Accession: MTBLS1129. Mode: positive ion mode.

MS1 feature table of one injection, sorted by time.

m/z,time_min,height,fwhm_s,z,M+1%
393.971,2.32,5.7e3,2,2,33
524.959,2.32,5.0e3,2,3,83
453.579,2.32,3.0e3,2,3,81
569.319,2.32,2.9e3,2,-,-
569.068,2.32,2.5e3,3,2,78
394.224,2.32,4.0e3,2,2,25
447.988,2.33,3.3e3,3,2,51
596.982,2.33,2.8e3,2,3,75
346.220,2.33,1.4e4,2,1,16
276.181,2.33,5.0e3,2,-,-
229.155,2.33,4.7e3,2,-,-
302.197,2.33,4.5e3,2,-,-
448.243,2.33,3.0e3,3,-,-
289.049,2.34,1.9e4,3,-,-
159.092,2.34,1.5e4,2,-,-
117.058,2.34,1.3e4,2,-,-
115.054,2.34,1.1e4,2,-,-
130.065,2.34,9.4e3,2,-,-
373.001,2.34,8.5e3,2,1,16
306.038,2.34,8.1e3,2,-,-
188.318,2.34,7.8e3,2,-,-
284.071,2.34,5.8e3,2,-,-
145.084,2.34,5.7e3,1,-,-
447.134,2.34,4.8e3,1,-,-
391.014,2.34,3.5e3,2,1,26
160.076,2.34,3.5e3,2,-,-
273.071,2.34,3.4e3,3,-,-
193.521,2.34,2.9e3,2,-,-
311.031,2.34,2.6e3,2,-,-
132.081,2.34,1.3e4,2,1,13
227.078,2.34,9.2e3,2,-,-
142.065,2.34,7.4e3,2,-,-
622.328,2.34,6.6e3,3,2,46
622.075,2.34,5.0e3,3,2,101
290.056,2.34,2.9e3,3,-,-
498.262,2.34,2.8e3,2,-,-
497.861,2.34,2.7e3,3,-,-
341.010,2.34,2.7e3,3,-,-
178.134,2.34,2.4e3,5,-,-
282.907,2.35,2.8e3,2,-,-
366.182,2.35,2.3e3,2,3,55
590.315,2.36,5.8e3,3,-,-
708.356,2.36,4.3e3,2,2,49
590.061,2.36,4.1e3,3,-,-
640.085,2.37,2.8e3,3,2,39
708.106,2.37,2.8e3,2,2,103
566.887,2.37,2.5e3,2,-,-
195.966,2.37,2.5e3,4,-,-
529.024,2.37,2.4e3,2,2,59
236.992,2.37,3.1e3,7,-,-
734.300,2.38,1.6e4,2,1,28
386.627,2.38,1.3e4,2,2,36
221.169,2.38,8.1e3,2,-,-
405.601,2.38,3.6e3,3,-,-
367.654,2.38,2.4e3,2,2,44
378.640,2.38,2.4e3,3,-,-
441.331,2.38,1.3e4,2,-,-
114.091,2.38,6.1e3,3,-,-
475.500,2.38,3.4e3,3,2,30
633.335,2.39,3.1e3,3,3,85
475.253,2.39,3.0e3,3,2,64
130.017,2.39,2.8e3,3,-,-
475.507,2.39,2.6e3,3,2,39
437.261,2.40,1.4e4,2,2,47
448.252,2.40,2.6e3,2,-,-
459.240,2.41,3.0e3,2,2,50
241.995,2.41,2.7e3,5,-,-
239.966,2.41,8.3e3,3,-,-
276.181,2.41,5.4e3,2,-,-
145.001,2.41,3.5e3,8,-,-
346.221,2.41,2.8e3,3,-,-
412.560,2.41,2.7e3,5,2,37
590.306,2.41,2.6e3,3,1,50
261.143,2.42,1.4e4,2,-,-
281.058,2.42,4.3e3,2,-,-
118.122,2.42,6.7e3,53,-,-
230.889,2.43,2.8e3,59,-,-
239.969,2.43,8.2e3,4,-,-
378.631,2.43,4.9e3,3,2,38
283.175,2.44,1.2e4,2,1,14
534.066,2.44,4.1e3,3,-,-
534.268,2.44,2.5e3,3,-,-
279.092,2.44,5.8e3,25,-,-
533.865,2.44,5.5e3,3,-,-
667.081,2.44,5.2e3,3,2,43
533.666,2.44,3.8e3,2,-,-
666.827,2.44,3.5e3,2,1,29
169.046,2.45,6.6e3,62,-,-
466.268,2.45,2.8e3,2,3,70
316.212,2.46,2.6e3,2,-,-
195.961,2.46,2.9e3,15,-,-
140.998,2.47,4.5e3,3,-,-
124.041,2.47,2.4e3,50,-,-
272.933,2.48,8.1e3,34,-,-
470.722,2.48,7.0e3,2,2,52
129.980,2.48,3.0e3,9,-,-
258.130,2.48,3.0e3,15,-,-
437.732,2.48,2.7e3,3,-,-
458.584,2.48,3.5e3,2,3,81
301.119,2.49,7.8e3,4,-,-
236.070,2.49,3.1e3,2,-,-
154.004,2.49,2.4e3,32,-,-
128.019,2.49,2.0e4,219,-,-
481.248,2.49,2.3e3,3,-,-
384.772,2.50,1.6e4,2,2,44
174.021,2.50,1.2e4,3,1,7
768.537,2.50,3.1e3,3,1,46
145.005,2.50,3.3e3,2,-,-
213.984,2.50,3.2e3,3,-,-
218.974,2.50,2.8e3,6,-,-
146.029,2.50,2.6e3,55,-,-
462.725,2.51,2.8e3,2,2,45
269.126,2.51,3.4e3,3,-,-
88.953,2.52,1.8e4,2,-,-
448.839,2.52,1.0e4,3,-,-
318.879,2.52,9.0e3,1,-,-
188.919,2.52,8.1e3,2,-,-
88.023,2.52,7.7e3,1,-,-
280.099,2.52,7.3e3,2,-,-
120.082,2.52,6.8e3,2,-,-
100.112,2.52,5.8e3,1,-,-
368.846,2.52,5.7e3,1,-,-
77.038,2.52,4.5e3,2,-,-
229.144,2.52,2.6e3,5,-,-
167.012,2.52,1.9e4,122,-,-
239.966,2.52,8.9e3,7,1,16
176.554,2.52,3.3e3,264,-,-
585.375,2.53,1.2e4,2,1,26
293.189,2.53,3.0e3,2,-,-
510.583,2.53,4.5e3,2,3,86
241.995,2.53,3.0e3,6,-,-
295.127,2.54,3.6e3,2,1,21
145.002,2.54,3.1e3,43,-,-
195.088,2.54,2.9e3,2,-,-
130.158,2.55,3.5e3,8,-,-
533.535,2.55,2.8e3,3,-,-
327.201,2.56,1.6e4,2,1,13
344.227,2.56,1.2e4,2,1,14
218.151,2.56,6.0e3,83,-,-
365.156,2.56,3.0e3,3,-,-
70.013,2.57,5.7e3,115,-,-
147.092,2.57,5.3e3,3,-,-
653.325,2.57,3.4e3,2,1,36
245.914,2.57,2.4e3,5,-,-
346.141,2.57,2.4e3,2,-,-
372.218,2.58,2.4e3,4,-,-
472.290,2.59,5.7e3,3,2,57
526.292,2.59,5.2e3,2,-,-
526.044,2.59,4.3e3,3,2,73
358.197,2.59,3.3e3,3,-,-
246.170,2.60,1.1e4,2,1,12
718.935,2.60,3.0e3,2,-,-
719.071,2.60,2.8e3,3,-,-
629.189,2.60,2.6e3,3,-,-
564.316,2.60,2.4e3,2,-,-
710.512,2.60,8.7e3,3,-,-
621.448,2.61,1.5e4,3,-,-
621.573,2.61,1.1e4,2,-,-
993.705,2.61,1.1e4,3,-,-
621.196,2.61,1.1e4,3,2,63
827.754,2.61,9.0e3,3,-,-
993.301,2.61,8.9e3,2,1,36
993.905,2.61,8.6e3,3,-,-
834.411,2.61,6.8e3,2,-,-
994.103,2.61,5.8e3,2,-,-
621.071,2.61,4.2e3,3,-,-
660.774,2.61,4.1e3,2,-,-
715.356,2.61,3.7e3,2,-,-
715.213,2.61,3.1e3,2,-,-
660.633,2.61,2.9e3,2,-,-
660.916,2.61,2.9e3,2,-,-
770.570,2.61,2.8e3,2,3,107
694.931,2.61,2.7e3,3,-,-
621.319,2.61,1.6e4,3,-,-
993.503,2.61,1.3e4,3,1,11
709.651,2.61,1.3e4,2,1,35
710.504,2.61,1.1e4,3,-,-
834.250,2.61,5.3e3,3,3,128
834.746,2.61,4.7e3,3,-,-
621.818,2.61,3.7e3,2,-,-
993.097,2.61,3.7e3,2,-,-
715.506,2.61,3.5e3,3,-,-
770.730,2.61,2.8e3,3,3,96
828.759,2.62,7.8e3,3,-,-
229.133,2.62,6.2e3,2,1,17
448.188,2.62,5.4e3,3,3,55
236.999,2.62,3.5e3,5,-,-
715.641,2.62,3.0e3,3,-,-
671.777,2.62,3.0e3,3,2,67
258.133,2.62,2.6e3,3,-,-
745.418,2.62,1.7e4,2,1,32
392.188,2.62,9.3e3,2,2,37
373.214,2.62,6.5e3,2,2,44
261.795,2.62,4.3e3,2,-,-
520.506,2.63,2.9e3,2,-,-
574.699,2.63,2.8e3,2,-,-
574.494,2.63,3.7e3,2,-,-
520.304,2.63,2.8e3,3,-,-
570.804,2.63,2.6e3,3,-,-
574.294,2.63,2.4e3,2,-,-
456.848,2.64,4.3e3,2,-,-
456.645,2.64,3.8e3,2,-,-
177.138,2.64,3.1e3,6,-,-
457.043,2.64,3.1e3,2,-,-
570.553,2.64,2.4e3,2,-,-
246.167,2.65,3.9e3,3,-,-
301.075,2.65,2.6e3,37,-,-
371.226,2.66,7.6e3,2,-,-
594.310,2.66,4.1e3,3,-,-
195.961,2.66,2.4e3,3,-,-
393.208,2.67,1.6e4,2,1,14
388.253,2.67,1.6e4,2,1,14
239.969,2.67,8.4e3,7,-,-
593.707,2.67,6.1e3,3,-,-
495.260,2.67,3.2e3,3,-,-
495.089,2.67,3.0e3,2,3,59
593.907,2.67,9.0e3,2,-,-
594.107,2.67,7.4e3,2,-,-
823.597,2.67,4.3e3,3,-,-
594.304,2.67,4.2e3,3,-,-
742.130,2.67,3.4e3,2,-,-
823.926,2.67,3.2e3,3,-,-
494.020,2.67,2.4e3,3,2,62
239.966,2.68,8.5e3,3,-,-
667.092,2.68,8.3e3,2,-,-
666.841,2.68,6.0e3,2,2,100
706.225,2.68,4.8e3,3,-,-
706.369,2.68,4.1e3,3,-,-
705.940,2.68,3.9e3,3,-,-
618.075,2.68,3.4e3,3,-,-
667.596,2.68,3.3e3,2,-,-
823.426,2.68,3.1e3,2,3,122
617.947,2.68,3.1e3,3,-,-
706.519,2.68,2.8e3,2,-,-
618.202,2.68,2.5e3,3,-,-
617.829,2.68,2.4e3,3,-,-
699.353,2.68,1.1e4,2,2,49
699.102,2.68,7.4e3,2,2,131
706.080,2.68,5.3e3,3,-,-
617.958,2.68,3.5e3,3,-,-
708.842,2.68,2.5e3,2,-,-
168.023,2.68,2.4e3,46,-,-
257.979,2.69,9.3e3,3,-,-
336.192,2.69,4.0e3,3,-,-
377.146,2.69,3.9e3,3,-,-
272.186,2.69,1.9e4,2,1,15
219.108,2.69,5.2e3,3,-,-
274.965,2.69,3.9e3,52,-,-
387.155,2.69,3.6e3,3,-,-
605.309,2.69,2.3e3,3,2,75
600.325,2.69,2.3e3,3,3,62
328.158,2.70,1.9e4,3,2,31
215.125,2.70,1.8e4,5,-,-
219.111,2.70,6.5e3,2,-,-
450.250,2.70,5.4e3,3,2,54
450.504,2.70,5.4e3,2,-,-
306.145,2.70,4.2e3,2,2,34
218.974,2.70,2.9e3,8,-,-
488.314,2.70,2.5e3,2,-,-
298.155,2.70,2.5e3,1,-,-
320.171,2.70,2.3e3,2,-,-
639.339,2.70,4.1e3,2,-,-
686.355,2.70,2.4e3,3,2,58
830.793,2.70,2.4e3,2,-,-
777.635,2.71,2.0e4,2,2,137
948.958,2.71,1.7e4,3,-,-
766.562,2.71,1.1e4,2,-,-
766.358,2.71,1.0e4,2,1,18
766.761,2.71,9.6e3,3,-,-
957.945,2.71,7.5e3,3,-,-
787.371,2.71,5.9e3,2,-,-
830.396,2.71,4.8e3,3,-,-
330.205,2.71,4.2e3,3,-,-
958.447,2.71,3.9e3,2,-,-
767.162,2.71,3.7e3,3,-,-
830.596,2.71,3.7e3,3,-,-
793.379,2.71,3.7e3,3,-,-
787.115,2.71,3.4e3,2,2,130
793.581,2.71,3.2e3,3,-,-
774.149,2.71,3.0e3,2,-,-
953.956,2.71,2.9e3,3,2,71
787.870,2.71,2.7e3,2,-,-
763.361,2.71,2.3e3,3,-,-
758.573,2.71,2.0e4,2,1,74
147.091,2.71,1.3e4,4,1,12
947.964,2.71,1.0e4,3,-,-
184.003,2.71,9.0e3,48,-,-
957.697,2.71,6.2e3,3,2,104
766.958,2.71,6.0e3,3,-,-
330.201,2.71,3.9e3,2,-,-
766.159,2.71,3.6e3,2,-,-
967.429,2.71,3.4e3,2,-,-
830.198,2.71,3.3e3,3,-,-
793.181,2.71,3.1e3,3,-,-
774.353,2.71,2.8e3,3,-,-
763.567,2.71,2.7e3,2,-,-
953.704,2.71,2.7e3,3,2,114
506.625,2.71,2.7e3,3,3,88
967.177,2.71,2.4e3,2,-,-
630.102,2.71,2.4e3,2,-,-
258.130,2.72,2.6e3,11,-,-
755.367,2.72,2.6e3,3,-,-
493.784,2.72,2.5e3,2,-,-
998.491,2.72,3.6e3,2,3,141
749.122,2.73,1.3e4,2,2,136
236.992,2.73,2.8e3,2,-,-
491.929,2.74,8.0e3,3,3,84
737.390,2.74,3.8e3,3,2,80
504.580,2.74,2.6e3,3,3,77
478.990,2.74,5.9e3,3,-,-
506.269,2.74,3.1e3,4,2,57
236.073,2.74,3.1e3,9,-,-
637.310,2.75,1.1e4,2,3,101
487.971,2.75,3.7e3,2,-,-
487.722,2.75,3.5e3,3,2,79
556.294,2.75,2.8e3,3,3,103
649.959,2.75,2.8e3,2,3,92
432.280,2.75,2.0e4,2,1,19
437.236,2.75,1.4e4,2,1,19
538.783,2.75,1.3e4,2,2,36
538.530,2.75,1.1e4,2,2,78
415.254,2.75,4.5e3,2,-,-
282.907,2.75,3.8e3,20,-,-
637.642,2.76,1.1e4,3,3,65
431.229,2.76,3.6e3,2,-,-
300.705,2.76,3.4e3,2,-,-
431.029,2.76,3.3e3,2,-,-
717.702,2.76,3.3e3,2,3,97
431.426,2.76,2.5e3,3,-,-
300.198,2.76,9.7e3,3,-,-
360.237,2.76,6.5e3,3,1,19
305.181,2.76,5.9e3,2,-,-
168.027,2.76,2.4e3,5,-,-
343.129,2.77,1.7e4,2,1,12
257.975,2.77,8.7e3,4,-,-
236.999,2.77,2.7e3,2,-,-
248.223,2.79,1.7e4,2,1,13
441.788,2.79,3.4e3,3,2,62
911.956,2.79,2.9e3,3,2,98
195.962,2.79,2.3e3,5,-,-
241.995,2.80,2.9e3,14,-,-
305.152,2.80,4.6e3,2,2,40
609.293,2.81,5.9e3,2,1,32
446.238,2.81,3.7e3,2,-,-
218.974,2.81,3.1e3,7,-,-
282.903,2.83,3.6e3,4,-,-
271.913,2.83,3.1e3,8,-,-
476.305,2.84,1.5e4,2,1,20
239.966,2.84,9.9e3,5,-,-
257.161,2.85,1.8e4,3,-,-
235.458,2.85,1.0e4,1,-,-
86.097,2.85,3.5e3,3,-,-
271.920,2.85,3.0e3,3,-,-
154.004,2.85,2.4e3,87,-,-
578.253,2.87,4.9e3,3,3,87
433.942,2.87,4.0e3,2,2,58
434.192,2.87,4.0e3,2,-,-
847.900,2.87,3.5e3,2,2,96
538.280,2.87,2.8e3,3,-,-
538.528,2.87,2.7e3,3,-,-
594.613,2.87,7.3e3,2,3,97
520.800,2.89,3.9e3,3,2,66
218.977,2.89,2.5e3,2,-,-
516.311,2.89,1.1e4,2,1,22
416.246,2.89,4.9e3,4,-,-
147.035,2.89,2.7e3,15,-,-
236.073,2.90,2.9e3,12,-,-
681.379,2.90,3.3e3,2,2,68
502.511,2.90,3.1e3,2,-,-
195.963,2.90,2.4e3,7,-,-
215.092,2.91,4.8e3,29,-,-
588.950,2.91,4.1e3,2,3,100
502.261,2.91,2.6e3,3,-,-
258.130,2.91,2.3e3,9,-,-
520.331,2.91,1.0e4,2,-,-
257.979,2.91,8.6e3,3,-,-
525.285,2.91,5.1e3,2,1,23
272.933,2.92,9.9e3,54,-,-
239.966,2.92,9.8e3,7,-,-
185.165,2.92,4.1e3,2,-,-
453.499,2.93,2.4e3,3,-,-
245.914,2.94,2.5e3,13,-,-
419.719,2.94,4.6e3,2,2,48
527.319,2.94,3.1e3,3,-,-
257.975,2.95,8.8e3,10,1,19
236.999,2.96,3.3e3,4,-,-
282.907,2.96,3.8e3,5,1,17
169.045,2.97,6.8e3,14,-,-
231.907,2.97,5.4e3,17,-,-
256.953,2.97,3.0e3,40,-,-
564.358,2.97,7.9e3,2,1,20
612.337,2.99,4.4e3,2,-,-
183.185,3.00,1.6e4,3,1,12
186.036,3.01,3.0e3,235,-,-
331.091,3.01,7.5e3,3,-,-
535.228,3.01,3.0e3,3,-,-
220.026,3.01,2.8e3,2,-,-
194.153,3.02,8.5e3,97,-,-
231.907,3.02,7.1e3,72,-,-
88.023,3.02,6.6e3,2,-,-
